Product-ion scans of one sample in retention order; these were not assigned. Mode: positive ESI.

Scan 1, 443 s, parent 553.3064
435.2539;100, 523.3052;93, 535.3063;82, 434.2550;43, 525.2725;32, 495.2786;31, 524.3065;30, 437.2381;29, 433.2356;25, 535.3533;24, 438.2386;18, 464.2906;18, 536.3022;17, 522.2971;16, 392.3043;15, 394.1989;14, 486.4772;14, 507.2648;14, 119.0834;14, 340.8938;14, 536.5265;14, 460.8124;13

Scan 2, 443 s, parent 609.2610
529.3508;100, 607.2585;64, 527.3383;26, 530.3483;25, 528.3330;17, 220.9687;12, 418.7050;9, 163.1594;9, 207.0270;8, 211.1685;7, 274.0843;7, 289.9729;7, 484.8586;7, 495.0707;7, 149.0977;7, 135.0763;7, 167.0827;7, 294.1259;7, 307.1283;7, 525.7838;7, 548.5799;7, 294.9351;7

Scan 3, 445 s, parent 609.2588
607.2608;100, 529.3500;84, 527.3346;43, 530.3549;37, 593.1775;14, 606.2521;12, 126.0903;11, 441.3009;11, 550.5067;11, 330.2442;10, 243.1780;10, 135.0775;10, 243.2339;10, 385.2755;10, 531.2285;10, 592.0098;10, 93.0701;9, 127.1116;9, 578.2599;9, 354.1838;9, 557.2659;9, 179.1106;9

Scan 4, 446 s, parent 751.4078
631.3795;100, 571.3574;54, 691.3944;34, 632.3769;29, 692.4182;15, 707.1921;14, 723.6339;13, 411.2858;12, 471.3061;12, 346.2539;12, 505.0129;12, 421.2295;11, 146.1153;11, 237.1388;11, 749.3996;11, 291.1364;10, 511.3392;10, 531.3292;10, 285.1262;10, 488.2827;10, 553.3681;10, 531.2237;10

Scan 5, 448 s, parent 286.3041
284.3306;100, 185.0510;96, 267.1676;93, 187.1035;79, 147.0841;67, 130.9935;66, 233.2288;62, 227.1292;59, 205.0789;58, 93.0719;56, 211.2053;55, 109.0960;54, 284.2631;51, 268.1605;49, 171.1122;47, 229.2248;47, 284.2903;47, 128.9853;46, 174.9003;44, 214.1200;42, 257.9906;41

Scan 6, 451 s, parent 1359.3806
691.2000;100, 693.1991;54, 689.2017;46, 692.2002;34, 690.2031;20, 694.2015;18, 695.2016;4

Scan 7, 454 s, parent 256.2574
180.1030;100, 168.1082;95, 116.1050;81, 196.1484;79, 103.0759;76, 152.9960;76, 175.1480;74, 213.7825;74, 109.1045;72, 195.0016;72, 153.1216;71, 167.1470;71, 254.2133;64, 176.8775;60, 209.1315;60, 232.0542;60

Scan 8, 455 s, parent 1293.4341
625.2554;100, 623.2534;69, 626.2556;37, 624.2599;35, 627.2699;18, 543.3275;11, 689.2053;7, 544.3376;7, 439.1338;6, 526.3279;5, 628.2711;5, 694.1987;5, 629.3065;4, 625.1296;4, 545.3329;4, 629.2674;4, 621.9985;3, 630.2784;3, 398.6610;3, 525.3306;3, 585.0380;3

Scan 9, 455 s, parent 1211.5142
609.2722;100, 611.2710;80, 612.2791;32, 610.2762;28, 625.2625;25, 627.2687;19, 623.2557;14, 607.2574;13, 613.2727;11, 628.2648;9, 608.2513;8, 626.2701;8, 629.2822;5, 543.3276;4, 624.2563;4, 689.2023;4, 630.2881;3, 529.3508;3, 530.3546;3, 545.3593;3

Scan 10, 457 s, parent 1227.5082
627.2673;100, 625.2676;94, 626.2715;25, 628.2727;24, 623.2567;12, 611.2677;7, 545.3370;7, 629.2725;7, 609.2801;6, 624.2573;6, 612.2714;4, 547.3511;4, 226.9476;4, 553.2185;4, 546.3454;4, 543.3235;4, 438.1567;4, 625.0745;4, 627.3633;4, 288.9245;3, 544.3223;3, 627.9081;3

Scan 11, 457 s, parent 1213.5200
609.2736;100, 611.2726;98, 625.2680;59, 610.2775;46, 627.2679;44, 626.2689;31, 612.2768;26, 628.2693;22, 623.2537;18, 613.2774;12, 624.2652;9, 629.2794;9, 545.3423;8, 614.2808;6, 530.3527;6, 546.3455;5, 608.2538;5, 628.1585;5, 544.3179;4, 529.3486;4, 607.2629;4, 395.0567;4

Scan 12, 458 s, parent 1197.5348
611.2746;100, 609.2751;95, 610.2780;38, 612.2746;35, 613.2826;7, 529.3479;4, 530.3516;4

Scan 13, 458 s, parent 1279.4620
611.2747;100, 609.2756;82, 612.2742;35, 610.2803;29, 613.2731;8, 689.2084;7, 692.2136;4, 529.3649;4, 693.1985;4, 691.2040;4, 694.2217;3

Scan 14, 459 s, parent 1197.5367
611.2750;100, 609.2755;91, 612.2758;38, 610.2761;31, 529.3508;15, 530.3478;4, 613.2864;4

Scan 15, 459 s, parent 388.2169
355.9875;100, 265.1429;98, 273.1721;92, 386.2953;88, 151.0547;83, 140.9884;77, 298.1500;77, 338.8753;74, 149.0215;73, 370.7683;73, 373.1290;71, 231.0545;68, 256.1652;67, 105.0696;64, 137.8535;64, 285.1798;64, 105.0329;62, 130.0839;62, 136.0878;62, 185.0483;62, 310.1104;62, 353.2927;62

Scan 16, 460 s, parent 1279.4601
611.2725;100, 609.2749;89, 612.2764;47, 610.2763;40, 691.1967;17, 693.2047;13, 529.3503;11, 613.2764;8, 689.1969;7, 614.2901;5, 690.2046;4, 688.2907;4, 609.3688;4, 694.1893;4, 501.7574;3, 627.2286;3, 417.8010;3, 452.7873;3, 530.3552;3, 158.9764;3, 387.7169;3

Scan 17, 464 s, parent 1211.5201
611.2758;100, 609.2749;85, 627.2772;46, 612.2820;42, 610.2783;35, 625.2637;24, 626.2645;17, 529.3531;12, 553.2326;12, 607.2476;11, 623.2603;11, 628.2720;11, 613.2700;10, 243.1284;8, 473.2710;8, 215.7600;8, 841.0884;8, 175.0399;7, 288.9197;7, 530.3621;7, 614.2639;7, 611.1610;7

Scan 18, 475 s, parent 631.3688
511.3394;100, 512.3431;37, 571.3582;23, 572.3592;13, 513.3472;8, 629.2510;6, 628.2782;5, 628.4349;5, 529.3365;5, 437.3409;4, 488.8137;4, 545.3472;4, 263.1928;4, 434.7893;4, 515.3817;4, 237.1484;4, 591.2653;3, 137.0995;3, 147.1194;3, 512.2272;3, 201.1604;3, 293.0827;3

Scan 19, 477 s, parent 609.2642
529.3523;100, 530.3527;32, 489.3608;11, 607.2498;11, 149.0983;10, 591.2553;7, 193.1599;7, 175.1474;7, 445.2924;6, 593.2588;6, 433.3010;5, 385.2650;5, 399.3774;5, 549.3835;5, 178.9512;5, 232.1880;5, 432.2914;5, 511.3380;5, 130.1320;4, 566.8505;4, 490.3726;4, 139.1116;4

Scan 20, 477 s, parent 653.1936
264.1566;100, 324.1783;63, 273.1593;36, 294.1653;30, 649.3576;24, 650.3602;23, 324.6795;20, 325.1833;16, 529.3208;12, 530.3266;11, 265.1638;10, 221.1512;10, 274.1606;9, 217.1250;7, 625.3347;7, 268.1434;6, 295.6782;6, 215.1178;6, 651.3535;6, 223.1163;6, 263.9814;6, 633.2075;6

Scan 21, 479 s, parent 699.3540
631.3834;100, 511.3388;69, 571.3593;37, 632.3852;34, 512.3430;19, 572.3586;15, 633.3842;14, 699.3621;7, 513.3434;4, 634.3912;4, 573.3687;3

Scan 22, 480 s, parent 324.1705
264.1553;100, 273.1615;48, 265.1574;8, 215.1194;8, 224.1251;6, 231.1316;6, 255.1504;5, 294.1656;4, 181.0879;4, 222.1255;4, 190.0920;4, 232.1233;4, 266.1492;3

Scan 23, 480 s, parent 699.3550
631.3820;100, 511.3375;51, 632.3840;37, 571.3604;25, 512.3438;21, 572.3591;13, 633.3821;10, 514.3597;6, 573.3588;5, 513.3571;4, 106.0760;4, 264.1557;4, 240.0967;3, 697.3279;3, 458.6854;3, 571.1487;3, 392.0759;3, 201.1218;3

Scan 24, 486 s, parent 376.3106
273.1606;100, 191.0997;60, 184.0779;55, 175.0822;51, 223.1220;48, 322.1315;47, 161.0714;46, 323.1352;45, 277.1773;45, 340.8572;45, 353.1361;44, 213.1515;40, 231.1002;40, 313.1149;40, 209.9267;40, 255.1599;40, 287.0825;39, 335.1585;39, 148.8929;38, 187.1120;37, 347.2031;37, 283.1437;36

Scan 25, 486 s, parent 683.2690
605.3681;100, 606.3697;22, 607.3750;4

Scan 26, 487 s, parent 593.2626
511.3420;100, 513.3508;72, 565.2536;72, 549.2893;67, 566.2892;64, 571.2760;59, 477.1916;42, 572.2905;42, 554.2963;36, 185.1271;35, 591.2665;35, 511.2454;33, 514.3550;33, 460.3495;32, 537.2601;32, 446.2599;32, 107.0807;31, 208.1369;31, 463.2065;30, 465.2509;30, 573.3126;30, 405.7702;29

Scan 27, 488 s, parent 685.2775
605.3655;100, 606.3669;27, 545.3470;8, 683.2878;6, 607.3679;5, 473.2829;4, 163.1109;4, 609.2766;4, 527.3307;4, 229.1558;3, 429.2619;3, 682.2810;3

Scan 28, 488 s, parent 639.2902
557.3796;100, 637.3053;63, 558.3835;49, 473.3253;16, 553.2080;13, 149.1359;12, 193.1538;12, 636.2980;12, 609.2678;11, 222.1360;11, 111.0822;10, 249.1815;10, 549.3870;10, 177.0931;10, 217.1511;10, 285.1803;10, 165.0981;10, 356.9238;10, 479.2175;10, 509.2941;10, 517.2256;10, 466.9794;10

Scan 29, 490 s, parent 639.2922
557.3809;100, 637.3062;64, 558.3825;44, 474.3335;12, 473.2865;11, 511.3321;10, 473.3160;9, 559.3842;8, 305.1656;6, 636.4017;5, 163.1112;5, 161.1042;5, 539.3707;5, 228.2377;4, 311.1738;4, 373.1950;4, 107.0890;4, 205.1201;4, 121.8688;4, 623.3246;4, 447.1854;4, 159.1172;4

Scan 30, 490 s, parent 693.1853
611.2744;100, 691.1992;95, 612.2753;55, 609.2744;41, 689.1940;25, 610.2790;24, 529.3499;17, 530.3527;17, 690.2050;17, 613.2829;12, 691.4583;6, 531.3561;6, 691.2897;5, 175.1483;5, 587.3270;5, 301.2122;5, 574.3060;4, 445.2785;4, 614.2808;4, 311.3002;4, 153.0970;3, 167.1100;3

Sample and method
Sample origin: Cyanobacteria
Mass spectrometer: maXis
Preparation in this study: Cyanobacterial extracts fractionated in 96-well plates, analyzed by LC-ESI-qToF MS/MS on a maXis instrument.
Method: LC-ESI-qToF MS/MS, maXis
Study: Cyanobacteria
MassIVE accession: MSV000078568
